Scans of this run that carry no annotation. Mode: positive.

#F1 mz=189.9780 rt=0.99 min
162.9696: 359
136.9885: 286
136.9553: 700
134.9746: 580
126.9699: 320
118.9815: 645
116.9644: 999
108.9597: 517
90.9485: 423
88.9714: 525

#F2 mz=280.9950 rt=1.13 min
190.0018: 152
188.9841: 170
164.9864: 420
160.9857: 170
152.9810: 248
151.9773: 218
134.9751: 999
116.9658: 516
90.9486: 406
84.9416: 155

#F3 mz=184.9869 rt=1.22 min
136.9556: 210
132.9753: 266
131.9752: 360
126.9699: 150
116.9731: 999
114.9666: 258
113.9649: 210
108.9598: 172
90.9488: 397
74.9559: 112

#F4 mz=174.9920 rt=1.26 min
156.9643: 142
143.0335: 142
128.9878: 146
102.9722: 146
102.9519: 186
99.0041: 182
90.9778: 146
84.9608: 999
84.0842: 146
82.9820: 174

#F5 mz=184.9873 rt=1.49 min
160.9711: 203
131.9761: 397
116.9728: 999
114.9691: 203
113.9655: 281
102.9562: 185
100.9444: 198
97.9702: 317
90.9488: 450
74.9534: 255

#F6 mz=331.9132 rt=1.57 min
254.8892: 520
252.8907: 222
226.8982: 999
215.9039: 152
209.8843: 135
208.8853: 158
198.9006: 394
196.9038: 172
190.8775: 175
180.8888: 284

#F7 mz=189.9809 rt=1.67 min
134.9778: 588
132.9837: 249
121.9675: 263
118.9432: 526
116.9644: 418
100.9714: 339
100.9467: 249
90.9484: 999
84.9597: 256
74.9554: 314

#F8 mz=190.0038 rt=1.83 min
154.9624: 572
136.9549: 580
134.9746: 999
118.9811: 716
118.9433: 680
116.9641: 545
106.9732: 397
100.9696: 589
90.9497: 476
74.9547: 471

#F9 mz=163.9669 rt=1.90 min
154.9634: 210
152.9688: 120
144.9574: 117
136.9541: 259
126.9736: 114
118.9665: 302
118.9425: 296
108.9598: 324
90.9491: 999
74.9528: 271

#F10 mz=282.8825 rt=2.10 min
164.9846: 355
137.0124: 150
134.9752: 999
131.9752: 183
127.8666: 160
119.0881: 263
116.9667: 544
108.9584: 314
90.9506: 298
88.9684: 282

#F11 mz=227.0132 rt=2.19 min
157.9893: 215
131.9747: 609
131.0003: 195
118.9718: 219
117.9833: 181
116.9768: 246
113.9644: 883
108.9584: 263
102.9567: 161
90.9489: 999

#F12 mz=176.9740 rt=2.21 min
174.9759: 71
125.9635: 67
124.9792: 63
119.0497: 522
112.0794: 78
95.0583: 78
95.0131: 82
91.0557: 999
90.9489: 132
84.9622: 65

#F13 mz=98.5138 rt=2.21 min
96.0114: 778
95.9794: 144
92.9547: 109
90.9500: 620
87.0038: 999

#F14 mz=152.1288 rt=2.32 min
128.9396: 999
113.9679: 624
99.0048: 791
98.0420: 874
96.9395: 853
95.9959: 687
94.9641: 770
90.9515: 687
84.9624: 603
80.0507: 708

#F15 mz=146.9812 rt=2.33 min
136.9533: 380
130.8753: 77
127.9482: 154
123.9643: 999
118.9454: 51
106.9812: 154
100.9503: 248
92.9535: 115
90.9474: 278

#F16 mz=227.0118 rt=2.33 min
146.9981: 135
136.9534: 148
131.9757: 999
118.9427: 129
116.9723: 382
113.9649: 729
110.9594: 211
108.9605: 218
90.9485: 920
74.9541: 254

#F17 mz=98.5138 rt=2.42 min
96.0110: 999
95.0115: 96
90.9486: 328
88.9542: 49
87.0084: 124

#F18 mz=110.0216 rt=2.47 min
105.0153: 65
99.9475: 41
97.9517: 67
96.0116: 999
95.0120: 117
90.9481: 208
88.9526: 42
87.0060: 619
85.0023: 78

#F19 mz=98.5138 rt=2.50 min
96.0111: 999
95.0141: 291
93.0107: 385
90.9480: 669
87.0064: 913

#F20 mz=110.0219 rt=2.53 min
106.9654: 69
106.0225: 71
105.9597: 45
105.0135: 41
99.9485: 130
97.0104: 85
96.0108: 999
90.9500: 144
87.0065: 876
86.0092: 75

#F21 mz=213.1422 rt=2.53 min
213.1426: 174
149.9421: 121
145.0422: 495
131.0304: 166
130.0506: 174
129.0484: 999
113.0170: 356
111.0409: 234
95.0115: 153
79.0217: 183

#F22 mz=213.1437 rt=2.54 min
213.1436: 312
167.9539: 156
145.0438: 501
131.0338: 118
129.0502: 999
117.0760: 110
113.0183: 428
108.9599: 124
101.0234: 135
79.0231: 199

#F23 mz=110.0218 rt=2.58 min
105.0189: 139
99.9486: 55
99.0158: 81
97.0084: 94
96.0606: 94
96.0110: 690
90.9482: 318
87.0071: 999
86.0068: 215
78.0004: 81

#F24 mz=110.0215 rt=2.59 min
106.9624: 51
105.0149: 137
99.9502: 251
98.9535: 38
97.9528: 43
96.0114: 999
95.9778: 38
95.0124: 105
90.9519: 112
87.0053: 709

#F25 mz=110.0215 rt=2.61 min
107.0153: 96
105.0159: 76
99.9469: 161
98.0104: 118
97.0105: 195
96.0106: 978
90.9493: 88
87.0072: 999
86.0089: 169
74.9993: 153

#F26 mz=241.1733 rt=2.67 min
241.1730: 584
216.0107: 217
190.8744: 316
145.0419: 264
136.9943: 203
131.9779: 193
129.0497: 999
115.9797: 184
113.0184: 217
108.9584: 217

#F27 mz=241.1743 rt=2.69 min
241.1751: 414
207.1297: 113
164.9927: 106
136.9857: 116
131.9804: 141
131.0500: 111
131.0278: 220
129.0492: 999
113.0182: 520
81.0018: 178

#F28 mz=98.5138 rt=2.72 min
97.0103: 38
96.0115: 789
95.0746: 32
94.0074: 70
90.9502: 501
87.0063: 999
86.0099: 159
82.9982: 67

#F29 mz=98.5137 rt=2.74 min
97.0124: 79
96.0114: 545
88.9544: 101
87.1144: 134
87.0061: 999
86.0234: 117

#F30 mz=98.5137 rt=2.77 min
97.0136: 108
96.0110: 999
95.0126: 108
90.9483: 535
87.0070: 784
84.0042: 83
75.0000: 91

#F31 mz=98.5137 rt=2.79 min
97.0098: 56
96.0103: 999
95.0095: 52
91.9475: 68
90.9491: 828
88.9573: 38
87.0061: 475
86.0067: 198

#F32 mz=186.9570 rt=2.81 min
136.9550: 472
131.9750: 403
125.9646: 307
118.9706: 472
118.9431: 183
113.9671: 258
108.9616: 168
100.9451: 192
90.9479: 999
74.9591: 189

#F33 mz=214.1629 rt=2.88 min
149.9441: 101
99.0705: 67
97.0510: 75
97.0342: 91
95.0885: 88
95.0165: 136
81.0200: 69
81.0040: 104
79.0224: 999
77.0442: 82

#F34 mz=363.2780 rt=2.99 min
277.0055: 93
240.1002: 97
231.9932: 101
172.0156: 269
171.0168: 999
170.9832: 114
157.0026: 366
155.0223: 419
137.0099: 286
79.0214: 99

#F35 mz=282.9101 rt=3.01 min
249.9073: 493
226.8932: 999
224.8844: 326
217.8620: 326
210.9020: 321
208.8875: 819
184.9538: 440
113.9646: 383
108.9549: 295
90.9472: 555

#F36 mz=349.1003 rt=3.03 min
304.8661: 175
235.9653: 175
226.8940: 241
211.9525: 171
202.9669: 999
202.9320: 185
184.9560: 287
173.0114: 363
168.9610: 191
166.9427: 270

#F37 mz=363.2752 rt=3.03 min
363.2762: 140
226.8907: 154
172.0134: 159
171.0166: 999
156.9984: 219
155.0199: 667
153.0021: 381
139.0252: 143
137.0110: 238
93.0417: 140

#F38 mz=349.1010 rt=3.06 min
260.8796: 175
217.9593: 234
208.9673: 221
204.9658: 230
203.9575: 157
202.9670: 999
198.9028: 191
184.9548: 738
168.9690: 197
166.9471: 188

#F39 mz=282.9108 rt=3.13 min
237.8818: 177
226.8945: 999
213.8922: 180
210.9015: 249
208.8865: 598
190.8712: 183
131.9771: 349
113.9669: 160
108.9599: 381
90.9497: 495

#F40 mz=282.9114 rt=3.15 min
259.8892: 441
236.8792: 242
226.8942: 999
218.8708: 330
209.8917: 455
208.8817: 646
149.9836: 217
132.9715: 239
108.9611: 250
90.9490: 661

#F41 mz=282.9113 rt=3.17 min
236.8808: 191
231.9011: 206
228.9275: 188
226.8956: 999
224.8839: 173
208.8838: 880
190.8735: 525
116.9631: 237
108.9586: 662
90.9493: 689

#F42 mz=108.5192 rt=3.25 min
106.0160: 134
105.0141: 87
96.0115: 999
95.0152: 87
90.9524: 208
89.9704: 122
87.0070: 368
86.0087: 126

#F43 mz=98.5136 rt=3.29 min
97.0108: 61
96.0109: 999
95.0123: 208
93.0085: 68
91.9490: 65
90.9481: 535
88.9528: 61
87.0054: 498
84.1202: 61
84.0036: 112

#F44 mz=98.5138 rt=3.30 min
96.0112: 797
95.0118: 107
90.9505: 599
87.0058: 999
86.0076: 75
75.9960: 72
74.9999: 60

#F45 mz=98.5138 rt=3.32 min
97.0126: 153
96.0108: 883
95.0121: 190
90.9494: 651
89.9533: 55
88.9529: 145
87.0067: 999
86.9662: 71
86.0107: 52
84.0041: 62

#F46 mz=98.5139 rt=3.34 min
97.0126: 105
96.0115: 999
93.0129: 131
90.9500: 357
89.9485: 111
88.0193: 76
87.0869: 74
87.0058: 503
86.0082: 122
83.9998: 42

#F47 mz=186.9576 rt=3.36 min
136.9553: 560
135.9509: 201
131.9743: 337
119.9805: 235
118.9686: 275
118.9461: 436
116.9517: 241
108.9595: 581
102.9586: 198
90.9491: 999

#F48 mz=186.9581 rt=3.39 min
146.9622: 173
141.9533: 184
131.9734: 221
118.9700: 410
114.9682: 167
113.9667: 416
108.9588: 351
107.9514: 198
100.9456: 238
90.9499: 999

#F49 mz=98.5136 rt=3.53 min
96.0104: 302
95.9920: 202
95.0125: 307
93.0107: 320
90.9499: 193
88.9545: 197
87.0053: 999
85.0044: 250
84.0067: 153
74.8898: 219

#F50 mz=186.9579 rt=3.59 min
154.9673: 393
136.9568: 355
131.9749: 706
118.9673: 869
118.9443: 472
108.9596: 999
104.9532: 389
100.9415: 347
97.9701: 501
90.9502: 489

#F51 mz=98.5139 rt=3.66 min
97.0116: 187
96.0117: 959
95.9927: 174
95.0113: 201
90.9487: 999
87.0061: 696

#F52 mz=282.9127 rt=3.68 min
258.9011: 113
231.8984: 230
226.8969: 875
224.8779: 88
208.8830: 104
190.8756: 142
131.9763: 108
113.9611: 81
100.9471: 122
90.9492: 999

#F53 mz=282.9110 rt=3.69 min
236.8805: 325
235.8815: 190
231.8974: 423
226.8958: 880
214.9058: 203
210.8976: 274
208.8828: 999
190.8738: 284
108.9592: 393
90.9488: 870

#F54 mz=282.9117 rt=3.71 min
249.9126: 219
244.9103: 126
231.8996: 253
226.8949: 999
210.8979: 350
208.8877: 351
190.8725: 422
131.9745: 148
108.9604: 424
90.9491: 557

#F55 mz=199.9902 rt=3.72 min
153.9547: 212
135.9485: 560
132.9682: 179
128.9507: 220
117.9354: 296
114.9731: 999
108.9604: 487
107.9533: 227
90.9487: 402
89.9427: 190

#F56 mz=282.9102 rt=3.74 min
259.8947: 348
231.9008: 361
227.8994: 264
226.8949: 989
210.8982: 250
208.8874: 644
206.8904: 303
200.8655: 329
108.9590: 482
90.9489: 999

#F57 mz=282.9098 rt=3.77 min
236.8774: 346
226.8950: 999
224.8938: 187
209.8872: 395
208.8805: 990
200.8695: 279
192.8894: 199
113.9653: 257
108.9595: 717
90.9487: 846

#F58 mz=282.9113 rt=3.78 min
249.9099: 178
236.8781: 192
227.8978: 223
226.8950: 930
210.9052: 265
208.8856: 473
190.8730: 180
113.9656: 190
108.9595: 319
90.9482: 999

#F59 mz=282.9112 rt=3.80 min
259.8925: 162
236.8806: 412
231.9014: 229
226.8950: 999
208.8822: 367
206.8718: 146
190.8747: 215
113.9655: 173
108.9594: 167
90.9488: 896

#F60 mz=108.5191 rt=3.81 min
106.9646: 138
106.0182: 153
105.0086: 157
96.0118: 983
95.0108: 379
90.9548: 138
88.0235: 138
87.0074: 999
84.0042: 185
78.0017: 298

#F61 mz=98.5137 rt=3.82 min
96.0099: 325
93.0109: 197
90.9494: 999
88.9530: 157
87.0060: 881
86.9596: 182
84.0063: 172
74.9939: 202

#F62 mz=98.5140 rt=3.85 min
96.0116: 840
95.9882: 108
95.0118: 123
93.0139: 136
90.9484: 999
88.9534: 146
87.0055: 310
86.0084: 141
84.0054: 390
74.9991: 154

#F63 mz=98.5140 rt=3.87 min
97.0101: 80
96.0106: 999
95.0121: 67
93.0084: 299
90.9508: 618
88.9714: 82
88.0045: 73
87.0063: 898
84.0063: 235
74.9995: 71

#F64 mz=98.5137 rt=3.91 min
96.0109: 999
95.0117: 153
93.0097: 257
90.9478: 236
88.9521: 114
87.0059: 309
86.9567: 125
86.0089: 163
78.0022: 173
75.0003: 278

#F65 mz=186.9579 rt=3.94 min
153.9567: 380
136.9565: 577
131.9709: 559
118.9708: 986
118.9403: 363
114.9727: 252
113.9641: 448
108.9603: 312
90.9489: 999
74.9543: 577

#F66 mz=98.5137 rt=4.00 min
96.0110: 625
95.9854: 140
90.9501: 430
87.0058: 999
81.9381: 114

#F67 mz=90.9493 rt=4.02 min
90.9490: 999
85.5019: 433
79.0000: 470

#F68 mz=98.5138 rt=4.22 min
97.0125: 147
96.0111: 999
93.0091: 203
90.9495: 739
89.9573: 186
87.0042: 921
86.0092: 173
84.0068: 216

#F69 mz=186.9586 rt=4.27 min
136.9549: 497
131.9751: 286
129.9691: 290
119.9773: 216
118.9713: 686
118.9461: 735
115.9799: 198
113.9657: 282
90.9477: 999
84.9615: 224

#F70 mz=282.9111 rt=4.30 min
259.8880: 373
236.8808: 319
231.9047: 323
227.8960: 338
226.8947: 999
210.9021: 230
208.8849: 561
113.9664: 741
108.9552: 380
90.9476: 972

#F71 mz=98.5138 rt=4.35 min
97.0124: 122
96.0107: 963
95.0117: 215
93.0104: 346
90.9493: 638
88.9390: 56
87.0059: 999
84.0048: 431
78.0015: 71
74.9998: 128

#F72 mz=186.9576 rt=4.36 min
181.9495: 344
136.9552: 443
131.9767: 184
119.9745: 181
118.9674: 999
118.9422: 184
116.9734: 358
113.9653: 209
108.9582: 315
90.9487: 432

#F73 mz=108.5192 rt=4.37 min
106.9639: 111
106.0174: 138
105.0143: 138
104.0221: 157
100.9452: 73
96.0124: 999
87.0056: 643
86.0110: 210
76.0005: 210

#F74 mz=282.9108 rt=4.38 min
236.8732: 174
226.8955: 999
211.8843: 162
208.8863: 562
192.8905: 199
190.8736: 306
134.1014: 220
131.9739: 168
113.9591: 159
90.9496: 596

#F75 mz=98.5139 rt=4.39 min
96.0115: 999
94.0073: 132
93.0075: 79
92.9536: 85
90.9488: 688
88.9533: 141
88.0067: 116
87.0052: 700
85.0057: 104
84.0066: 770

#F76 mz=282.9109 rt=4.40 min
236.8765: 242
231.9022: 194
227.8986: 388
226.8961: 563
225.8923: 221
208.8883: 322
113.9660: 274
108.9602: 656
100.9452: 176
90.9491: 999

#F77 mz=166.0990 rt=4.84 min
166.1012: 73
126.0687: 89
125.1072: 112
125.0824: 112
124.0889: 999
84.9608: 39

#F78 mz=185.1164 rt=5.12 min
174.9078: 126
156.9775: 112
153.0615: 159
148.9652: 145
133.9611: 149
127.9653: 131
122.9402: 168
117.9769: 238
116.9733: 999
85.9474: 219

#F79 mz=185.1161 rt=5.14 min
144.0518: 152
134.9824: 261
127.9781: 265
125.9425: 160
118.9658: 341
117.9823: 293
116.9724: 999
102.9571: 558
86.0364: 185
84.0490: 148

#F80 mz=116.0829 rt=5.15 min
116.0813: 138
111.9696: 68
110.9584: 126
94.9502: 70
93.9573: 75
92.9501: 999
91.9484: 82
86.9398: 63
76.9246: 68
74.9366: 409

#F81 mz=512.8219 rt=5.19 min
471.7961: 211
295.1155: 159
294.8270: 155
283.2752: 251
282.2817: 494
255.2829: 175
255.2519: 235
254.2494: 999
229.0057: 179
213.0065: 295

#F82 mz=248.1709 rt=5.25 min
218.1579: 57
212.1533: 59
180.1771: 76
164.0571: 65
149.0708: 61
124.0879: 999
107.0640: 191
91.0602: 81
83.0627: 59
79.0565: 111

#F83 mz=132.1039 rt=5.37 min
121.9682: 999
120.0531: 53
117.9607: 79
115.9704: 64
106.0121: 53
98.9499: 62
98.0078: 118
97.0112: 183
89.9064: 110
74.9379: 53

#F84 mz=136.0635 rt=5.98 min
136.0630: 999
119.0363: 199
117.0603: 76
112.9542: 90
109.0771: 90
94.0345: 119

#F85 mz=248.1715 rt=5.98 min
194.0422: 44
148.0825: 95
137.0995: 41
136.0625: 97
125.0865: 124
124.0881: 999
123.9491: 40
118.0647: 38
107.0619: 100
83.0627: 160

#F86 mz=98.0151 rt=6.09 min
96.0086: 92
93.0106: 793
89.9528: 134
87.0046: 83
85.0059: 96
84.1097: 63
84.0044: 999
74.9912: 157

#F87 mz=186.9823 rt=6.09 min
154.9524: 150
150.9558: 259
134.9838: 146
124.0233: 146
119.9767: 911
118.9692: 999
117.9743: 230
116.9738: 397
84.0826: 259
74.9559: 146

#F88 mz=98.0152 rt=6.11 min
93.0099: 999
89.9513: 193
84.0042: 765
83.9441: 94
74.9988: 281

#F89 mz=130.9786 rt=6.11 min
121.9660: 454
120.9701: 99
118.9695: 89
116.9688: 115
113.1077: 99
101.9389: 99
97.0098: 84
90.9536: 171
89.9559: 89
89.9078: 999

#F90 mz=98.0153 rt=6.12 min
96.0107: 117
93.0079: 277
90.9518: 325
88.9539: 144
86.0088: 96
84.0057: 999
75.0015: 337

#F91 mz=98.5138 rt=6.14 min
97.0108: 430
96.0121: 999
93.0091: 632
92.9467: 75
90.9502: 578
89.9542: 309
87.0056: 300
84.0049: 959
74.9983: 199

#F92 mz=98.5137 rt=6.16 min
97.0093: 78
96.0111: 835
95.0139: 125
93.0105: 566
90.9483: 376
89.9522: 70
88.9529: 121
87.0056: 685
84.0043: 999
74.9989: 263

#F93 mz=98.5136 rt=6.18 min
97.0109: 120
96.0105: 776
95.0139: 94
93.0099: 409
90.9485: 484
89.9525: 148
87.0061: 999
84.0049: 466
74.9994: 62
74.9554: 81

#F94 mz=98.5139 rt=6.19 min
97.0124: 56
96.0115: 999
93.0098: 205
90.9497: 355
87.0058: 463
86.0073: 37
84.0050: 213
78.0020: 60
74.9993: 79

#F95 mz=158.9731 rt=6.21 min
135.9613: 186
131.9754: 252
117.9414: 178
113.9648: 498
108.9602: 526
97.9700: 280
96.9728: 203
90.9506: 999
88.9528: 188
76.9362: 193

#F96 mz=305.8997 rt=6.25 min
253.8836: 999
226.8970: 589
215.8984: 362
214.8917: 309
213.8889: 457
208.8855: 431
198.8979: 560
191.8801: 283
180.8877: 278
163.8862: 256

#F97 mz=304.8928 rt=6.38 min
280.8694: 220
253.8822: 344
231.8975: 292
226.8945: 999
215.9052: 348
213.8849: 398
208.8857: 279
198.9027: 185
191.8809: 205
180.8925: 150

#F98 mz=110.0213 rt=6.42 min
106.0178: 56
105.0167: 217
99.9484: 128
96.0109: 999
95.0141: 105
93.0100: 43
90.9490: 256
87.0055: 893
86.0074: 152
84.0033: 88

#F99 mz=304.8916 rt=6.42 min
253.8801: 427
228.8891: 353
226.8982: 442
213.8857: 526
208.8831: 515
198.8965: 999
180.8875: 580
177.8656: 388
164.8916: 284
90.9515: 353

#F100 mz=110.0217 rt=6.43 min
106.0165: 84
105.0156: 191
99.9487: 101
97.0116: 52
96.0110: 919
95.0132: 49
93.0095: 57
90.9503: 127
87.0055: 999
84.0059: 167

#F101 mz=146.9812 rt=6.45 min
139.0293: 71
133.9607: 135
132.9611: 73
128.9505: 131
126.9683: 79
124.0184: 152
123.9656: 999
118.9673: 73
90.9495: 141
78.9975: 69

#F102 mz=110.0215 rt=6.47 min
106.0168: 51
105.0157: 134
99.9482: 89
97.0113: 36
96.0111: 999
95.0132: 48
90.9489: 53
87.0059: 723
84.0041: 51

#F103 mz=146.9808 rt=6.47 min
131.9755: 100
130.9759: 175
128.9521: 77
124.0146: 145
123.9673: 999
122.9983: 89
118.9673: 96
114.9713: 93
99.0087: 64
82.9375: 156

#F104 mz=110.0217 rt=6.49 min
106.0170: 31
105.0163: 153
99.9508: 103
97.0127: 34
96.0109: 999
95.0142: 55
93.0099: 52
90.9490: 106
87.0060: 656
86.0084: 46

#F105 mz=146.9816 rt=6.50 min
128.9493: 119
123.9661: 999
121.9713: 93
117.0201: 70
114.9733: 152
102.9745: 89
100.9962: 74
100.9501: 87
90.9511: 337
78.9318: 65

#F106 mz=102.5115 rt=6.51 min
97.0284: 932
88.0221: 777
79.0214: 999
74.9744: 511

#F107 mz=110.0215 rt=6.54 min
106.0163: 59
105.0158: 159
104.0180: 32
99.9497: 86
96.0108: 999
95.0131: 63
93.0083: 62
90.9485: 93
87.0060: 835
84.0050: 78

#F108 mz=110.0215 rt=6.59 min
105.0160: 173
100.9439: 35
99.9492: 135
96.0112: 999
95.0138: 33
90.9489: 115
87.0060: 827
86.0075: 49
84.0042: 80
78.0012: 38

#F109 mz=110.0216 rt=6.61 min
106.0176: 49
105.0151: 195
99.9488: 176
97.9526: 47
97.0140: 46
96.0108: 999
95.0116: 46
90.9499: 181
87.0060: 845
86.0090: 106

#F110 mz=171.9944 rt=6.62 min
148.9788: 995
125.9620: 999
125.0055: 313
113.9648: 240
111.9791: 256
107.9503: 463
104.0096: 280
90.9484: 804
90.9022: 374
89.9454: 386

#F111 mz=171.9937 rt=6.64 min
148.9773: 999
147.9463: 193
130.9681: 349
125.9632: 552
108.9148: 273
107.9499: 355
100.9444: 181
90.9042: 295
89.9407: 561
88.9548: 184

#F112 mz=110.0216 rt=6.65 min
106.0143: 47
105.0159: 261
99.9479: 101
96.0108: 999
95.0135: 78
90.9491: 200
88.9519: 49
87.0060: 631
86.0106: 94

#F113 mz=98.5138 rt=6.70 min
97.0100: 65
96.0108: 999
93.0132: 125
90.9478: 328
89.9506: 63
88.9535: 72
87.0063: 818
85.0048: 50
84.0035: 80
74.9980: 130

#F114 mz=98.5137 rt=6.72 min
97.0115: 36
96.0116: 999
95.1116: 52
90.9497: 405
89.9503: 33
87.0061: 521
86.0077: 57
84.0058: 45
77.9881: 34
75.0006: 42

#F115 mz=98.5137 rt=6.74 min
96.0111: 999
95.0145: 50
93.0090: 127
90.9486: 468
88.9547: 131
87.0071: 883
86.0184: 47
84.0025: 85
75.0014: 111
74.9542: 47

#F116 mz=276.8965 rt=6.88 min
231.8945: 237
226.8904: 253
213.8862: 999
203.9422: 249
198.8980: 432
180.8943: 475
169.9356: 276
151.9745: 253
108.9584: 253
84.9601: 321

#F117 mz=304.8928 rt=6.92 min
231.8978: 577
226.8940: 730
215.9036: 559
213.8858: 503
208.8847: 290
198.8987: 999
195.8756: 275
180.8897: 412
163.8866: 320
90.9496: 318

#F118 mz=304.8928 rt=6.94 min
253.8786: 487
226.8949: 999
215.9026: 753
213.8897: 959
208.8831: 452
198.8991: 552
195.8803: 276
180.8881: 646
164.8980: 330
163.8872: 385

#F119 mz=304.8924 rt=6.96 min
231.8961: 281
226.8926: 954
215.9011: 679
214.8935: 283
213.8858: 999
208.8840: 291
198.8982: 440
190.8793: 313
180.8896: 431
90.9482: 285

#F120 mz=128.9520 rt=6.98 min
128.9533: 900
125.9648: 187
124.9710: 132
123.9489: 140
114.9734: 999
93.0200: 132
89.9551: 129
88.9553: 239
84.0447: 132
82.0652: 118

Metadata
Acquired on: maXis
Run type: blank
Dataset: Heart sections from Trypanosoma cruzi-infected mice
